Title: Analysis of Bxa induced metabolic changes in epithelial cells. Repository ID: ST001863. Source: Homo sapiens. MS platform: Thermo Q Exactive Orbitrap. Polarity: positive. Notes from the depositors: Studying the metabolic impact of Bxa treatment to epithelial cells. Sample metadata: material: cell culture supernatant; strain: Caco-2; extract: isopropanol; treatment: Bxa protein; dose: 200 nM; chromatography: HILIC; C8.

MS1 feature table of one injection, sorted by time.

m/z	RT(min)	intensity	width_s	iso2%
505.390	5.30	6.8e4	3	-
338.212	5.30	4.1e4	3	-
139.050	5.31	1.7e4	17	-
448.338	5.31	4.0e4	11	-
113.964	5.32	1.1e5	11	-
159.969	5.32	8.4e4	11	-
287.889	5.32	3.1e4	6	-
139.963	5.32	2.5e4	11	-
97.969	5.32	1.9e4	12	-
98.512	5.32	1.8e4	12	-
138.995	5.32	1.7e4	16	-
165.113	5.32	4.4e4	52	-
399.251	5.33	7.1e4	45	-
281.096	5.33	3.5e4	7	-
288.282	5.33	1.9e4	3	-
172.956	5.33	1.1e5	21	-
448.840	5.34	2.4e4	11	-
550.629	5.36	8.6e4	5	7
441.330	5.36	3.9e4	10	-
444.309	5.36	1.7e4	29	-
298.115	5.36	3.5e4	5	-
166.072	5.36	3.2e4	8	-
320.097	5.36	2.9e4	4	-
491.375	5.36	2.4e4	4	-
200.972	5.37	2.2e4	55	-
288.280	5.37	2.2e4	8	-
223.988	5.38	4.9e4	60	-
288.299	5.38	2.3e4	10	-
491.876	5.38	1.9e4	2	-
146.980	5.39	1.2e5	36	-
533.385	5.39	3.3e4	3	-
123.080	5.39	1.8e4	40	-
522.598	5.39	2.2e4	4	-
516.173	5.39	1.9e4	6	-
296.046	5.41	4.7e4	34	-
515.170	5.41	6.2e4	7	-
245.074	5.41	2.7e4	7	-
288.299	5.41	2.1e4	6	-
203.931	5.43	4.3e4	3	-
213.960	5.44	2.4e4	13	-
205.928	5.44	2.2e4	2	-
140.962	5.44	1.8e4	14	-
652.515	5.44	2.1e4	3	-
204.087	5.45	4.3e4	6	-
201.984	5.45	3.7e4	8	-
183.086	5.45	1.9e4	8	-
477.359	5.46	2.1e4	4	-
312.130	5.47	9.0e4	4	-
527.403	5.47	6.9e4	3	-
334.112	5.47	4.0e4	3	-
426.159	5.47	2.3e4	10	-
189.094	5.47	1.2e5	6	-
395.133	5.47	1.7e4	10	-
182.985	5.48	1.5e5	8	-
283.011	5.48	1.1e5	8	-
272.982	5.48	8.7e4	8	-
205.928	5.48	2.0e4	3	-
274.983	5.48	1.8e4	12	-
288.299	5.49	2.2e4	8	-
470.351	5.49	2.7e4	11	-
155.054	5.50	4.4e4	4	-
158.096	5.50	2.3e4	9	-
454.184	5.51	3.9e4	3	-
278.009	5.51	2.1e4	10	-
112.050	5.51	3.6e4	4	-
285.012	5.51	1.8e4	10	-
226.082	5.52	1.9e5	4	-
387.148	5.52	4.3e4	12	-
205.063	5.52	3.9e4	2	-
152.057	5.52	2.4e4	7	-
248.064	5.53	8.1e4	4	-
174.039	5.53	3.4e4	4	-
221.042	5.53	2.7e4	12	-
186.076	5.53	2.2e4	11	-
380.165	5.53	6.0e4	3	-
189.094	5.54	1.4e5	11	-
204.087	5.54	5.2e4	4	-
205.064	5.54	3.8e4	2	-
463.343	5.54	2.6e4	6	-
555.398	5.54	1.9e4	3	-
513.388	5.55	2.8e4	4	-
344.228	5.55	1.5e5	6	-
204.087	5.56	5.6e4	3	-
267.155	5.56	2.3e4	7	-
392.316	5.56	6.7e4	18	-
222.097	5.56	3.4e4	10	-
288.280	5.56	2.3e4	2	-
420.200	5.57	4.7e4	3	-
652.515	5.57	3.8e4	6	-
327.202	5.57	2.3e4	6	-
113.964	5.58	1.3e5	1	-
205.074	5.58	3.4e4	8	-
287.889	5.58	2.7e4	2	-
154.990	5.58	2.7e4	2	-
174.953	5.58	2.5e4	1	-
724.528	5.58	2.4e4	2	-
274.979	5.58	2.3e4	2	-
198.149	5.58	1.8e4	43	-
768.554	5.59	3.8e4	2	-
123.100	5.59	2.6e4	48	-
